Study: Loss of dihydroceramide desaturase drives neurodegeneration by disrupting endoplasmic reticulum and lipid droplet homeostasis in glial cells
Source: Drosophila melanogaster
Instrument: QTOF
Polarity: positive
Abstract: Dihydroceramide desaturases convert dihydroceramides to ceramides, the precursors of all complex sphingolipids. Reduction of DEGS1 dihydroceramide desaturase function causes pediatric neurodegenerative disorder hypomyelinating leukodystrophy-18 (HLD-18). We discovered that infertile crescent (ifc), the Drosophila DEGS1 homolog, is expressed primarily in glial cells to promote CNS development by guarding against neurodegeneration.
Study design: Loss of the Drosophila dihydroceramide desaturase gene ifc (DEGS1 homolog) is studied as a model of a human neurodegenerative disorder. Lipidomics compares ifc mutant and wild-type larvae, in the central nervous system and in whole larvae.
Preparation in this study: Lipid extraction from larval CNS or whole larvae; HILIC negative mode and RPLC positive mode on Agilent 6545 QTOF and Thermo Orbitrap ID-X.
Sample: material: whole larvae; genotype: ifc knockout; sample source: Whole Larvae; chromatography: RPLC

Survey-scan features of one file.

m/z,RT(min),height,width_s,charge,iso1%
772.444,15.26,1.4e3,8,1,52
775.595,15.28,6.9e3,9,-,-
209.190,15.28,3.4e3,5,-,-
886.436,15.28,1.6e3,12,-,-
702.511,15.28,1.4e3,13,-,-
1039.814,15.29,8.2e3,5,1,71
538.446,15.29,4.2e3,6,1,37
800.443,15.29,1.6e3,14,-,-
228.196,15.29,1.4e3,20,-,-
610.572,15.29,8.3e3,14,1,40
425.363,15.29,3.6e3,34,-,-
1406.020,15.29,2.0e3,6,1,83
543.402,15.30,2.4e3,7,1,31
657.494,15.31,3.8e3,7,1,46
280.264,15.31,2.3e3,13,-,-
597.527,15.31,1.5e3,7,-,-
1549.031,15.32,2.3e3,5,1,96
774.530,15.32,1.5e3,5,1,51
762.582,15.32,1.5e3,8,-,-
776.595,15.33,5.3e3,10,1,42
962.669,15.33,4.0e3,6,-,-
899.502,15.34,4.0e3,6,1,62
453.394,15.34,7.0e3,6,1,33
604.529,15.34,1.6e3,6,-,-
786.599,15.34,1.4e3,10,-,-
905.512,15.35,5.1e3,7,1,53
1001.798,15.35,2.8e3,6,1,80
271.227,15.35,2.8e3,5,1,25
963.672,15.35,1.9e3,6,1,37
471.405,15.35,1.5e3,5,-,-
640.587,15.36,3.7e3,13,1,42
963.782,15.36,1.5e3,4,1,64
586.504,15.36,1.4e3,13,1,54
509.361,15.37,5.8e3,5,1,29
100.076,15.37,2.1e3,49,-,-
600.519,15.38,2.2e3,15,-,-
537.356,15.38,1.6e3,12,1,57
521.381,15.39,4.6e3,14,-,-
848.637,15.39,1.4e3,6,-,-
792.550,15.39,2.6e3,7,1,55
914.509,15.39,1.6e3,6,1,54
864.514,15.40,2.0e3,6,1,40
791.481,15.40,1.6e3,11,1,59
992.539,15.40,1.5e3,6,1,55
52.005,15.40,1.5e3,11,-,-
791.543,15.41,2.6e3,5,2,98
769.500,15.42,7.2e3,12,1,49
840.622,15.43,8.6e3,7,1,59
889.528,15.43,3.3e3,7,1,61
872.538,15.44,8.9e3,5,1,50
940.525,15.44,2.9e3,7,1,52
684.457,15.44,1.9e3,6,-,-
522.384,15.44,1.7e3,14,-,-
93.037,15.44,1.5e3,45,-,-
743.537,15.45,1.7e3,14,-,-
1002.495,15.45,1.5e3,6,1,53
597.528,15.46,2.0e3,7,-,-
911.671,15.46,1.9e3,6,1,55
511.427,15.46,1.7e3,7,-,-
980.515,15.46,1.5e3,6,1,71
101.115,15.46,1.4e3,45,-,-
1564.129,15.47,2.7e3,5,1,97
616.378,15.47,1.7e3,6,1,45
85.910,15.47,1.6e3,13,-,-
599.389,15.48,6.3e3,6,1,40
568.493,15.48,2.7e3,7,1,41
593.373,15.48,2.1e3,7,1,51
355.285,15.48,1.9e3,22,-,-
95.085,15.48,1.6e3,12,-,-
589.361,15.48,1.5e3,6,1,48
570.455,15.49,4.1e3,7,1,35
830.491,15.49,3.4e3,5,1,53
209.191,15.49,6.3e3,5,1,15
636.592,15.49,4.3e3,23,-,-
582.509,15.49,4.1e3,7,1,49
538.447,15.49,3.3e3,6,1,31
191.180,15.49,2.7e3,6,-,-
301.238,15.49,2.5e3,5,-,-
81.070,15.49,1.6e3,7,-,-
596.525,15.50,4.6e3,8,-,-
575.410,15.50,3.7e3,8,1,45
109.101,15.50,1.6e3,7,-,-
824.485,15.50,1.6e3,6,1,55
506.453,15.51,4.1e3,6,1,46
543.403,15.51,2.6e3,6,-,-
748.561,15.51,1.7e3,9,-,-
113.082,15.52,1.9e3,3,-,-
748.523,15.53,2.5e3,14,1,40
637.596,15.53,2.1e3,23,1,37
563.503,15.53,1.7e3,7,1,48
1500.029,15.53,1.5e3,4,1,86
676.492,15.53,3.6e3,7,-,-
1458.050,15.55,1.8e3,6,1,87
123.086,15.55,1.5e3,3,-,-
802.612,15.56,5.4e3,8,1,35
1496.063,15.57,3.9e3,7,1,96
798.460,15.57,1.8e3,7,1,40
1449.988,15.58,9.3e3,4,1,89
1471.970,15.58,4.0e3,5,1,88
787.595,15.58,2.2e3,4,-,-
1518.048,15.58,2.1e3,5,1,98
1450.488,15.58,2.1e3,4,1,47
760.479,15.58,1.8e3,8,1,40
820.442,15.58,1.5e3,9,1,67
397.348,15.58,2.6e3,5,1,43
772.563,15.58,2.1e3,8,1,65
136.112,15.58,2.0e3,48,-,-
426.366,15.58,1.4e3,30,-,-
674.556,15.59,8.6e3,5,1,45
801.611,15.59,6.9e3,7,-,-
712.511,15.59,3.0e3,5,-,-
282.279,15.59,2.8e3,48,-,-
1493.954,15.59,1.7e3,6,1,97
750.519,15.60,2.2e3,6,1,51
512.503,15.60,2.1e3,13,-,-
774.445,15.60,2.0e3,8,1,50
799.534,15.61,3.3e3,4,1,67
826.459,15.61,2.7e3,10,1,56
912.452,15.61,2.1e3,10,1,48
567.440,15.61,1.6e3,6,1,42
794.576,15.61,1.6e3,6,1,65
573.392,15.62,2.1e3,5,-,-
552.463,15.63,6.1e3,6,1,57
57.070,15.63,2.2e3,20,-,-
557.418,15.64,5.4e3,6,1,43
403.233,15.64,3.0e3,38,-,-
517.429,15.65,4.9e3,30,-,-
123.089,15.65,2.2e3,23,-,-
392.331,15.66,8.9e3,6,1,35
274.274,15.66,4.7e3,19,-,-
796.584,15.66,3.8e3,6,1,52
285.238,15.66,3.4e3,9,-,-
391.285,15.66,1.9e3,44,-,-
488.395,15.66,1.7e3,21,-,-
271.227,15.67,7.8e3,7,1,23
125.107,15.67,4.1e3,43,-,-
131.112,15.67,3.2e3,20,-,-
497.420,15.67,2.8e3,6,1,47
201.103,15.67,2.7e3,21,-,-
149.024,15.67,1.8e3,52,-,-
584.522,15.67,1.4e3,7,-,-
419.316,15.68,5.3e3,36,1,36
209.191,15.68,3.4e3,6,-,-
598.539,15.68,3.1e3,7,1,44
296.259,15.68,2.7e3,46,-,-
593.373,15.68,2.6e3,7,1,44
667.376,15.68,1.7e3,7,-,-
589.518,15.68,1.6e3,9,1,48
230.248,15.68,1.4e3,23,-,-
601.519,15.68,9.4e3,9,1,39
599.389,15.68,7.8e3,7,-,-
795.515,15.68,5.3e3,6,1,52
191.180,15.68,2.6e3,5,-,-
729.347,15.68,2.0e3,7,1,43
661.360,15.68,1.9e3,7,1,38
597.528,15.68,1.7e3,8,-,-
651.350,15.68,1.4e3,6,-,-
582.509,15.69,4.4e3,7,1,47
575.409,15.69,3.0e3,8,-,-
568.492,15.69,2.7e3,7,1,44
121.101,15.69,2.0e3,7,-,-
817.497,15.69,2.0e3,5,1,56
301.238,15.69,1.7e3,6,-,-
587.389,15.69,1.5e3,6,-,-
773.534,15.70,3.2e3,7,-,-
118.123,15.70,2.6e3,20,-,-
113.081,15.70,2.6e3,20,-,-
111.091,15.70,2.0e3,24,-,-
554.465,15.70,1.6e3,8,-,-
369.384,15.70,1.5e3,34,-,-
385.379,15.70,1.4e3,19,-,-
600.392,15.71,2.9e3,7,1,27
155.129,15.71,2.4e3,22,-,-
97.065,15.71,2.2e3,19,-,-
616.379,15.71,2.0e3,8,1,44
129.102,15.71,1.5e3,16,-,-
59.060,15.71,1.4e3,7,-,-
577.398,15.71,1.4e3,7,1,54
596.525,15.72,4.5e3,7,-,-
589.361,15.72,2.1e3,7,1,51
186.222,15.72,1.7e3,43,-,-
490.338,15.72,1.5e3,21,-,-
152.107,15.72,1.4e3,33,-,-
85.051,15.73,3.1e3,19,-,-
633.506,15.73,1.5e3,8,-,-
368.425,15.73,3.0e3,47,-,-
138.092,15.73,2.2e3,54,-,-
104.107,15.73,1.9e3,19,-,-
88.088,15.74,3.6e3,19,-,-
506.420,15.74,1.7e3,21,-,-
318.242,15.74,1.4e3,15,-,-
698.490,15.75,4.2e3,6,1,48
220.935,15.75,1.6e3,12,-,-
90.119,15.75,1.5e3,22,-,-
139.123,15.76,2.8e3,38,-,-
441.298,15.76,2.4e3,19,-,-
97.075,15.77,2.4e3,31,-,-
131.163,15.77,2.3e3,33,-,-
425.215,15.77,2.0e3,18,-,-
768.573,15.78,2.7e3,7,1,61
